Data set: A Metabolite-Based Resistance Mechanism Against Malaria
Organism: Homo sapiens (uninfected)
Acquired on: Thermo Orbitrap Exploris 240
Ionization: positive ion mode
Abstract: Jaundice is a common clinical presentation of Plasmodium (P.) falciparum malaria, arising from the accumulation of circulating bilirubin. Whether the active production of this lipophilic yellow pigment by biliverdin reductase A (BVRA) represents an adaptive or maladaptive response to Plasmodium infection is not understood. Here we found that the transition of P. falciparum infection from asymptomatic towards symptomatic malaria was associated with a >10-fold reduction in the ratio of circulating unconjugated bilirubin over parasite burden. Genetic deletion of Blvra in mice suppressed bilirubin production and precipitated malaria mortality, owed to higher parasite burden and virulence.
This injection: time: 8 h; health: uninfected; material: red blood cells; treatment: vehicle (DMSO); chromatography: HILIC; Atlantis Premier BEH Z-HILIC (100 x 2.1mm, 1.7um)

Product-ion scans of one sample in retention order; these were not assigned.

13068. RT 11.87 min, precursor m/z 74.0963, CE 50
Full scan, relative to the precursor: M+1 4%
74.0964,100|46.0651,10

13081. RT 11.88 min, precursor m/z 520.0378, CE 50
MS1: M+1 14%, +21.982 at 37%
349.9302,34|272.9708,100|262.4455,32|176.3584,30|63.9773,30|58.4598,36

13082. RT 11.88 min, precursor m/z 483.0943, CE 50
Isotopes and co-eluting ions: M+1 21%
161.5494,100|103.6102,100

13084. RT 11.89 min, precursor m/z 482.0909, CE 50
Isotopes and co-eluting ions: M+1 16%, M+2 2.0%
327.5368,39|175.3082,35|173.8932,35|137.0464,100|102.9146,41|79.6886,35|68.3171,34|53.2941,41

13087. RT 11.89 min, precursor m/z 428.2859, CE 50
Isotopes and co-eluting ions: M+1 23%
428.2870,66|272.9713,30|84.0808,40|72.0807,30|70.0650,100

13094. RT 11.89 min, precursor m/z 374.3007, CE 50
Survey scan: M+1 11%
204.6907,100|181.1071,82|122.7251,70|90.7302,78|75.9772,75|74.7251,89|64.5905,77

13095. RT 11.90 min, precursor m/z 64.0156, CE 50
58.4936,91|40.3076,100

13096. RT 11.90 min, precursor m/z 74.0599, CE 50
74.0602,9|46.0651,100

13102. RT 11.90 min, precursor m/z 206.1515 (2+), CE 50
286.2142,1|242.1588,1|241.1542,9|206.1518,100|196.0954,1|195.1485,1|184.6584,1|184.1564,4|183.1485,4|171.1493,1|144.1383,1|143.1548,2|138.0914,3|130.0862,2|128.1065,3|126.0916,1|112.0761,1|98.0962,1|98.0784,2|85.0837,1|85.0648,1|84.0807,29|70.0650,14|69.0334,1|60.0807,10|59.0727,2|58.0651,29|56.0494,1

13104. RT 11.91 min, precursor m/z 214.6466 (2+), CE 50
322.2164,18|312.9052,18|294.2177,43|228.1708,67|206.1339,17|183.1478,19|161.1216,17|152.0701,36|147.6129,35|134.8329,17|113.9862,17|100.4362,16|97.6677,15|93.3112,14|90.4561,15|90.0548,16|84.0807,100|77.4044,17|73.6191,16|70.0652,75|67.0542,45

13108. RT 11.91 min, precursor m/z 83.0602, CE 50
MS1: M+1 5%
83.0602,28|42.0338,100

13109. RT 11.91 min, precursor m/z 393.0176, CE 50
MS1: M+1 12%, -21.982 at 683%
322.2520,54|256.9795,76|203.0496,35|181.0099,100|159.0280,38|142.9486,87|125.0858,30|124.9938,31|124.9378,66|66.9349,35|54.8926,37

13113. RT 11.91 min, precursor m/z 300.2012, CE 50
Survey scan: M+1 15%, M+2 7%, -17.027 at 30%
263.9996,54|155.9871,59|142.0054,58|131.0488,52|89.0598,100

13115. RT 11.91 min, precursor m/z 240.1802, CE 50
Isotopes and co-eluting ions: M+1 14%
207.4147,100|192.8644,100|90.6819,98|71.0109,93

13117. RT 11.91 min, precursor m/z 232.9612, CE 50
97.0285,100|50.5250,48

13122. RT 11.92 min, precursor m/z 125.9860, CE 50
108.2927,25|108.0444,100|96.5673,23|95.8200,24|76.3551,30|76.3486,22|55.0709,25

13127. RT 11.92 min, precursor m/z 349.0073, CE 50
137.0457,100|110.0350,2|97.0283,12

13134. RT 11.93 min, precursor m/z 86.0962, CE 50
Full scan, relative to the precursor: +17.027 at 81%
86.0965,100|60.3818,26

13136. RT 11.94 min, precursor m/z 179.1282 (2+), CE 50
340.2230,15|229.1537,32|228.1711,43|183.1498,19|179.1291,46|176.3192,4|170.1222,4|169.0977,10|152.0706,35|147.6125,27|142.0862,9|141.9372,4|141.1011,7|124.0757,10|97.0889,6|96.3059,4|96.0807,8|92.0783,15|85.0648,20|84.0807,100|70.0650,46|67.0541,22|60.0808,11|59.0729,7|59.0492,4|58.0652,12|57.1011,4|51.6424,4

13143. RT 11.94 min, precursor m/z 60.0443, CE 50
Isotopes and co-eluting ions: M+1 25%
60.0443,100|43.0178,33|42.0338,2

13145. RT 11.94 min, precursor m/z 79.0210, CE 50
79.0210,100|63.9976,15

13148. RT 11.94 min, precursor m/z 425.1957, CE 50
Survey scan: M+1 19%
406.6927,80|331.2246,63|329.2986,60|313.3814,59|308.9930,68|304.0902,66|287.9081,74|278.1428,100|219.0702,68|95.0606,66|52.0344,66

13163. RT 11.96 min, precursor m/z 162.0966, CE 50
162.0974,14|115.0880,100|104.0968,7|100.0772,10|98.0611,11|87.0740,10|86.0658,9

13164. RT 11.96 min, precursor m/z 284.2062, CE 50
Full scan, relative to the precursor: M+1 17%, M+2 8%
121.8876,100|110.1329,78|108.5725,84|88.3436,92|78.2444,90|71.7834,89|50.1013,80

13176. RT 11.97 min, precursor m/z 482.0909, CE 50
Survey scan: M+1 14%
450.4209,100|259.8383,88|185.3793,85|136.5027,99|81.0971,86|58.6419,97

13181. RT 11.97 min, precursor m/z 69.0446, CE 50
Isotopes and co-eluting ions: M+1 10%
69.0447,100

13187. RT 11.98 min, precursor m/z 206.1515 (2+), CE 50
268.2454,1|258.9147,1|242.1573,1|241.1544,9|228.4211,1|215.1391,1|206.1518,100|195.1493,2|184.1578,5|183.1492,1|144.1386,1|143.1538,1|138.0913,3|128.1066,2|98.0962,1|94.1088,1|89.5988,1|86.3644,1|84.0806,30|80.2215,1|70.0651,13|60.0805,6|60.0772,1|59.0730,2|58.0650,24|51.3275,1

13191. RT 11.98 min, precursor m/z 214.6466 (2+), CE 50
346.1431,82|156.6050,89|137.8817,100|84.0805,88|80.4385,85|53.8244,96

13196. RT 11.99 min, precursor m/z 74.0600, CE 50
74.0600,6|46.0650,100

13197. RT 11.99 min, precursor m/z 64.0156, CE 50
60.0982,76|58.8601,82|48.7037,100

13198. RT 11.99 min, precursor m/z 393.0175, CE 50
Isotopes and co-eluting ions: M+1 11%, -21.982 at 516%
349.4044,45|322.2530,100|256.9795,68|181.0114,69|142.9485,73|85.1112,44

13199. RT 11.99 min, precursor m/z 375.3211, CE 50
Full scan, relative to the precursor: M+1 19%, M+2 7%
306.7508,85|225.5856,100|215.8287,85|146.2971,97|118.5822,82

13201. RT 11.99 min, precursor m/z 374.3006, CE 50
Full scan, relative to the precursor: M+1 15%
284.8947,100|128.3742,87|75.4378,79|73.8038,92

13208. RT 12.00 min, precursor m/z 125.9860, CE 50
108.0444,100|74.2672,19|65.8035,18|62.3733,20|44.8983,19

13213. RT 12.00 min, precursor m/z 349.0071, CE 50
137.0457,100|97.0283,11

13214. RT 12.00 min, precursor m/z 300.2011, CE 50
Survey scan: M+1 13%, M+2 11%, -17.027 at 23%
162.1940,76|118.1425,89|112.9709,72|89.0601,100

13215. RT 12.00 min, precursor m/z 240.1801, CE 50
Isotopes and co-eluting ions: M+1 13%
94.1175,100|55.4734,94|51.7069,93

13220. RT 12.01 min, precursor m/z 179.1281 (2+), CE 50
352.7597,12|229.1536,20|228.1706,42|183.1504,20|179.1283,38|152.0710,32|147.6126,28|111.8634,12|96.3383,16|85.0645,19|84.0807,100|70.0652,48|68.6062,14|67.0543,29

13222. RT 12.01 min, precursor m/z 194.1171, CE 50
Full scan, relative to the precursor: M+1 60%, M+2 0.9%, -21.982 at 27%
194.1176,65|135.0438,100|107.0498,24|58.0652,26

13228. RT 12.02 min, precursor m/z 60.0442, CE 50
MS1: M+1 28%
60.0443,100|50.0870,1|43.0178,39|42.0337,3

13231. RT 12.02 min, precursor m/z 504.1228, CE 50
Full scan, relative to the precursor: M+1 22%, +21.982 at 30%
156.0773,76|137.0460,37|110.0716,100|62.9433,28

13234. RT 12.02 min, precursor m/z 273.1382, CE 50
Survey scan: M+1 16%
180.0817,100|141.1808,62|108.8831,61|78.7463,59|77.6612,60|66.4054,70

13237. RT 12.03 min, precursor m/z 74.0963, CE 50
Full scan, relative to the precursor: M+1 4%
74.0963,100|46.0650,10

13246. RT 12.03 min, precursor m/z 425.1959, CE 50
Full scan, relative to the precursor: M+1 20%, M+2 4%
294.1398,30|278.1433,100|219.0705,68|188.1082,31|160.0882,33|95.0607,54|66.0149,31

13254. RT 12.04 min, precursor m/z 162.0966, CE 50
162.0968,20|115.0880,100|100.0771,7|98.0614,8|87.0737,11|86.0659,3

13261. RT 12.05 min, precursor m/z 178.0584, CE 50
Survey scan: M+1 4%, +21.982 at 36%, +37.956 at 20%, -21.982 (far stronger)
178.0570,100|102.0449,92|85.6215,77|74.9952,77|61.5910,91

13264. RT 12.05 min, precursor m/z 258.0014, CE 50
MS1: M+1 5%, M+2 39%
169.2439,32|168.9907,37|168.0070,100|111.1116,33|104.1525,39|59.8108,30|59.5039,35|58.4149,35|58.2434,38|50.2851,37

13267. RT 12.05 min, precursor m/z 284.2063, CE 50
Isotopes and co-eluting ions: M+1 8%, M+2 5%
280.2814,97|252.9680,100|86.0188,97|69.0330,81

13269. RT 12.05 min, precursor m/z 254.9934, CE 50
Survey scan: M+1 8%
183.0091,80|164.9987,89|155.9979,100

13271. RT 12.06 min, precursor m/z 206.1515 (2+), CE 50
370.0988,1|365.5792,2|290.4500,1|241.1538,12|240.1702,2|228.4302,2|206.1519,100|195.1493,2|184.1569,3|183.1491,4|161.6296,2|138.0912,3|130.0871,1|128.1068,3|109.7304,1|103.5755,1|98.0961,2|84.4435,1|84.0806,27|70.0652,12|65.2952,2|60.0808,8|58.0650,30

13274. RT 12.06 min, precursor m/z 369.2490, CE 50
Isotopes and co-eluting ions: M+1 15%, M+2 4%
369.2471,100|241.1536,35|143.1543,16|84.0808,77|58.0652,66
